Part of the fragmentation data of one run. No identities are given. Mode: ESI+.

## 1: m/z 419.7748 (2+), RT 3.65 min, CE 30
216.123/100.00%;
202.108/97.12%;
123.117/75.39%;
312.715/58.40%;
313.217/36.23%;
140.143/34.52%;
341.244/24.65%;
212.166/22.84%;
541.349/21.12%;
485.289/17.41%;
284.185/16.49%;
258.170/16.33%;
217.127/15.21%;
171.126/14.69%;
159.066/14.47%;
203.111/14.15%;
212.666/14.00%;
542.350/12.13%

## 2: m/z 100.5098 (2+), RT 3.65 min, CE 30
59.060/100.00%;
79.018/88.55%;
70.013/34.63%;
56.965/27.10%;
88.023/21.72%;
60.795/14.55%;
158.604/14.50%

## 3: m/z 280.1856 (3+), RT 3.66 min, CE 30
123.117/100.00%;
202.108/87.79%;
171.126/65.87%;
258.170/58.35%;
216.123/54.15%;
143.094/36.91%;
140.143/32.15%;
171.627/20.75%;
145.050/18.26%;
159.065/17.52%;
124.120/15.12%;
259.173/12.83%;
301.213/11.68%;
142.597/11.52%;
143.596/11.39%;
203.111/10.41%;
324.217/10.14%;
245.150/9.48%

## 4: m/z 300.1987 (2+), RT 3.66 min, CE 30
193.139/100.00%;
102.091/89.06%;
202.108/54.98%;
123.117/49.93%;
216.123/38.31%;
193.641/18.55%;
302.196/18.41%;
324.218/13.17%;
416.230/11.99%;
81.070/11.99%;
159.065/9.67%;
345.239/9.34%;
115.039/6.31%;
203.111/6.26%;
217.126/4.86%;
84.081/4.62%;
124.120/4.50%;
206.147/3.84%

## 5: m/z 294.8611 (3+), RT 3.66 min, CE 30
123.117/100.00%;
202.108/94.63%;
102.091/84.72%;
193.138/61.91%;
216.123/56.84%;
143.094/47.92%;
302.197/39.01%;
345.238/23.44%;
193.640/15.38%;
145.049/14.93%;
324.217/13.98%;
164.609/11.73%;
159.066/11.57%;
250.155/10.46%;
416.228/9.97%;
203.112/8.95%;
95.086/8.12%;
115.039/7.78%

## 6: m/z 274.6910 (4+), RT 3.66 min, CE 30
123.117/100.00%;
202.107/80.08%;
193.140/58.54%;
302.195/35.55%;
144.102/24.29%;
664.527/22.86%;
192.456/22.63%;
794.479/21.20%;
345.242/20.61%;
183.826/20.57%;
366.806/19.64%;
293.933/19.34%

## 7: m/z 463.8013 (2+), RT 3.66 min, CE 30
216.123/100.00%;
123.117/62.21%;
356.742/55.76%;
102.091/43.12%;
256.190/38.43%;
629.400/36.35%;
306.697/34.45%;
202.108/32.76%;
146.118/22.27%;
256.690/21.91%;
184.169/20.74%;
159.065/20.73%;
284.185/18.99%;
413.758/18.96%;
485.283/18.33%;
463.799/15.61%;
630.405/14.39%;
184.133/14.29%

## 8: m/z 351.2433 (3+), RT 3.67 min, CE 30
202.108/100.00%;
123.117/79.20%;
193.139/70.65%;
334.728/46.56%;
302.198/41.36%;
143.094/26.78%;
284.186/25.24%;
485.286/23.24%;
284.684/13.82%;
234.179/13.32%;
585.379/12.51%;
184.169/12.25%;
324.218/12.03%;
184.134/11.17%;
434.779/11.10%;
145.050/10.72%;
385.272/10.53%;
124.121/10.49%

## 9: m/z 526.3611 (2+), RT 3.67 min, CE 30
375.767/100.00%;
334.728/66.46%;
868.553/62.50%;
123.116/59.77%;
202.108/58.54%;
526.360/54.39%;
184.169/46.70%;
585.376/44.04%;
284.186/41.43%;
485.286/39.36%;
376.268/35.86%;
567.362/30.69%;
476.318/29.54%;
385.270/28.47%;
869.562/28.05%;
285.183/27.69%;
325.723/23.41%;
467.348/22.18%

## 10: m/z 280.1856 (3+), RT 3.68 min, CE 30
123.117/100.00%;
202.107/94.29%;
171.125/71.73%;
216.123/53.12%;
258.170/49.85%;
143.094/39.53%;
140.143/32.35%;
171.627/19.98%;
145.050/17.71%;
301.212/14.45%;
142.596/14.17%;
124.121/14.14%;
159.065/13.50%;
203.111/12.20%;
259.173/11.15%;
95.086/10.39%;
324.218/10.36%;
245.150/10.13%

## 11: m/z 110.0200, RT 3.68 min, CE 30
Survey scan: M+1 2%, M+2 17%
87.004/100.00%;
77.999/45.61%;
42.034/19.35%;
110.020/14.54%;
88.004/9.88%;
86.006/3.47%;
98.014/2.80%;
68.993/2.71%;
107.020/2.29%;
99.013/2.27%;
90.008/2.25%;
96.009/2.23%;
97.009/1.74%;
77.001/1.73%

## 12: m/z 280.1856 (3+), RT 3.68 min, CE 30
123.117/100.00%;
202.107/82.96%;
171.125/59.62%;
216.123/48.95%;
258.170/48.93%;
143.094/35.01%;
140.144/29.32%;
145.050/20.20%;
171.627/17.83%;
159.065/12.06%;
203.111/11.61%;
142.597/11.02%;
124.120/10.75%;
114.565/10.22%;
301.212/9.58%;
184.134/8.50%;
245.150/7.84%;
227.140/7.78%

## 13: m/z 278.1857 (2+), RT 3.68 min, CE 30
171.125/100.00%;
123.117/69.87%;
202.107/66.11%;
258.170/47.29%;
216.123/45.48%;
171.627/33.50%;
140.143/25.61%;
81.070/22.50%;
159.065/17.57%;
84.081/9.51%;
259.173/9.28%;
149.023/9.21%;
99.044/9.08%;
115.039/9.00%;
124.120/8.41%;
324.216/8.01%;
203.111/7.92%;
145.050/6.55%

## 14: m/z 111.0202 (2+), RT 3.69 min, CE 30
87.004/100.00%;
77.999/33.28%;
113.964/23.25%;
88.004/22.99%;
98.512/21.48%;
89.507/12.45%;
99.512/11.61%;
131.974/10.14%;
87.505/9.66%;
97.010/5.94%;
89.002/5.32%;
96.009/3.47%;
88.503/3.31%;
100.510/3.20%;
99.013/3.13%;
78.500/2.88%;
115.964/2.25%;
78.999/2.14%

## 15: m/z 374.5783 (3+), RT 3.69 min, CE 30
202.107/100.00%;
123.117/76.51%;
216.123/66.55%;
171.126/62.01%;
258.171/33.74%;
184.133/27.59%;
284.684/24.69%;
143.094/21.52%;
312.716/20.04%;
171.627/16.83%;
212.165/15.95%;
284.185/15.23%;
140.144/14.69%;
303.204/14.14%;
541.344/13.16%;
285.183/12.92%;
203.113/11.44%;
824.287/10.34%

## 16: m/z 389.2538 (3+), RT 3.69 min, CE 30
216.123/100.00%;
123.117/86.28%;
202.108/85.45%;
143.094/74.02%;
284.684/58.50%;
193.139/48.58%;
184.133/46.66%;
285.184/44.31%;
250.156/33.40%;
324.217/30.74%;
234.177/29.32%;
485.289/22.45%;
448.313/21.79%;
334.724/18.53%

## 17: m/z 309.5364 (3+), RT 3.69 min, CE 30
123.117/100.00%;
102.091/74.41%;
202.107/68.07%;
216.123/54.79%;
143.094/40.28%;
165.108/35.52%;
215.151/35.40%;
346.222/29.42%;
246.133/29.32%;
114.565/21.57%;
146.118/20.32%;
302.196/18.82%;
145.050/18.47%;
159.065/15.25%;
193.139/14.56%;
389.266/14.10%;
245.150/11.58%;
324.217/11.10%

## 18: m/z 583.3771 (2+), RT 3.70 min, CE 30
216.123/100.00%;
123.117/45.75%;
202.108/41.28%;
375.767/27.86%;
485.290/23.99%;
325.723/23.61%;
184.170/21.31%;
585.379/18.42%;
334.727/17.77%;
285.183/16.70%;
426.272/16.63%;
476.318/14.73%;
335.228/14.45%;
868.549/14.36%;
284.187/13.57%;
567.361/13.18%;
499.310/12.12%;
217.125/11.88%

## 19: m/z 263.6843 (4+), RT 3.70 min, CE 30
123.117/100.00%;
202.108/79.25%;
193.139/77.88%;
302.196/44.38%;
143.094/40.82%;
345.238/25.56%;
145.050/20.76%;
193.640/19.89%;
284.186/13.09%;
164.610/12.59%;
245.150/11.68%;
234.179/10.60%;
184.133/9.74%;
324.218/9.64%;
114.565/9.31%;
124.120/9.05%;
227.139/8.18%;
162.077/8.15%

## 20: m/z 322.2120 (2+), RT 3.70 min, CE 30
216.124/100.00%;
123.117/78.03%;
165.107/65.33%;
102.091/55.27%;
215.151/54.15%;
346.223/47.46%;
146.118/46.80%;
159.065/30.88%;
81.070/30.66%;
272.169/28.64%;
202.107/28.32%;
246.133/23.50%;
184.134/18.05%;
289.174/17.10%;
503.298/16.74%;
260.150/16.48%;
145.091/14.78%;
84.081/14.47%

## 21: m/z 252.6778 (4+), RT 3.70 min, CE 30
123.117/100.00%;
202.108/60.30%;
171.126/52.10%;
258.170/32.30%;
193.086/24.35%;
193.139/23.24%;
302.197/22.52%;
143.095/19.81%;
114.565/18.69%;
142.596/17.15%;
284.902/16.21%;
171.627/16.16%;
883.858/14.61%;
290.494/14.36%;
155.974/13.71%;
238.451/13.61%;
114.747/11.13%;
145.050/11.10%

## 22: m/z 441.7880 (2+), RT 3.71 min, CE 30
102.091/100.00%;
216.123/82.91%;
123.117/60.11%;
202.108/48.88%;
334.728/39.99%;
485.286/28.52%;
284.186/26.46%;
585.374/22.75%;
234.178/19.62%;
284.684/17.91%;
285.184/15.70%;
335.229/15.39%;
699.408/13.54%;
159.066/12.76%;
193.139/12.07%;
385.270/11.91%;
441.787/9.56%;
184.133/9.55%

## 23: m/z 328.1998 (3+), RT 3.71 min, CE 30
202.107/100.00%;
143.094/80.71%;
123.117/56.74%;
216.124/34.11%;
243.147/19.76%;
145.049/18.98%;
250.156/15.62%;
402.212/13.78%;
416.227/13.00%;
184.134/12.30%;
114.565/11.07%;
203.112/10.44%;
143.596/9.93%;
159.066/9.81%;
227.139/8.85%;
245.149/6.99%;
219.282/6.94%;
415.953/6.84%

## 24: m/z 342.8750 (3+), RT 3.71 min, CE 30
143.094/100.00%;
202.108/91.80%;
123.117/74.71%;
216.123/52.44%;
246.133/33.76%;
245.150/21.40%;
184.133/18.32%;
250.154/17.93%;
416.228/16.19%;
143.596/15.06%;
145.050/14.95%;
190.125/14.29%;
114.565/13.60%;
446.240/13.35%;
227.141/12.08%;
159.065/11.90%;
265.160/10.44%;
156.102/9.80%

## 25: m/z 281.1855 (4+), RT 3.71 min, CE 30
123.117/100.00%;
202.107/93.85%;
171.125/85.06%;
216.123/43.92%;
143.094/43.85%;
258.170/40.23%;
140.144/19.25%;
184.134/17.41%;
245.151/15.75%;
145.050/15.05%;
250.156/14.29%;
171.627/12.04%;
159.065/11.43%;
143.596/11.00%;
124.120/10.05%;
227.138/7.84%;
416.224/7.53%;
142.596/7.35%

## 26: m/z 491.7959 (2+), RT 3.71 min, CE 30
202.107/100.00%;
216.124/69.29%;
123.117/49.41%;
485.283/39.31%;
284.683/25.34%;
284.187/24.06%;
121.398/14.51%;
184.133/14.25%;
120.413/13.92%;
130.674/13.39%;
184.153/12.98%

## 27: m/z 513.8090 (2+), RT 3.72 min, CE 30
216.123/100.00%;
123.117/67.53%;
246.134/54.64%;
202.108/44.41%;
284.682/37.94%;
285.183/37.94%;
485.286/35.77%;
189.076/21.48%;
218.409/19.67%;
245.152/16.71%;
186.155/14.93%

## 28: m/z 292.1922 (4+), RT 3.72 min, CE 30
202.108/100.00%;
123.117/91.41%;
143.094/63.72%;
193.139/39.38%;
216.123/39.21%;
302.195/22.57%;
184.133/20.87%;
245.150/19.58%;
250.154/19.29%;
145.049/17.29%;
284.186/10.66%;
143.596/10.46%;
324.219/9.91%;
159.065/9.63%;
345.239/9.41%;
203.111/9.23%;
227.139/9.06%;
416.231/9.00%

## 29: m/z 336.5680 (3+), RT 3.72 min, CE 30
202.108/100.00%;
123.117/95.31%;
171.126/75.93%;
312.714/48.85%;
229.149/34.08%;
303.204/32.93%;
174.113/30.37%;
216.123/30.20%;
936.743/28.42%;
314.304/28.34%;
220.048/25.81%;
197.628/25.46%

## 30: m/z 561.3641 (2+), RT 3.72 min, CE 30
312.715/100.00%;
216.123/91.65%;
202.107/58.89%;
123.117/55.18%;
140.144/40.23%;
485.284/37.52%;
341.243/34.67%;
306.142/33.06%;
604.574/32.35%;
611.215/31.79%;
693.922/30.44%;
175.485/30.25%;
401.054/29.83%;
135.142/29.05%;
305.647/27.32%

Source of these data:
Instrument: Thermo Orbitrap Exploris 120
Material: sterilized milk culture
Treatment: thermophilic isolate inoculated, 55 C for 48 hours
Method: positive ion mode
Group: thermophile
Strain: isolate ER1
This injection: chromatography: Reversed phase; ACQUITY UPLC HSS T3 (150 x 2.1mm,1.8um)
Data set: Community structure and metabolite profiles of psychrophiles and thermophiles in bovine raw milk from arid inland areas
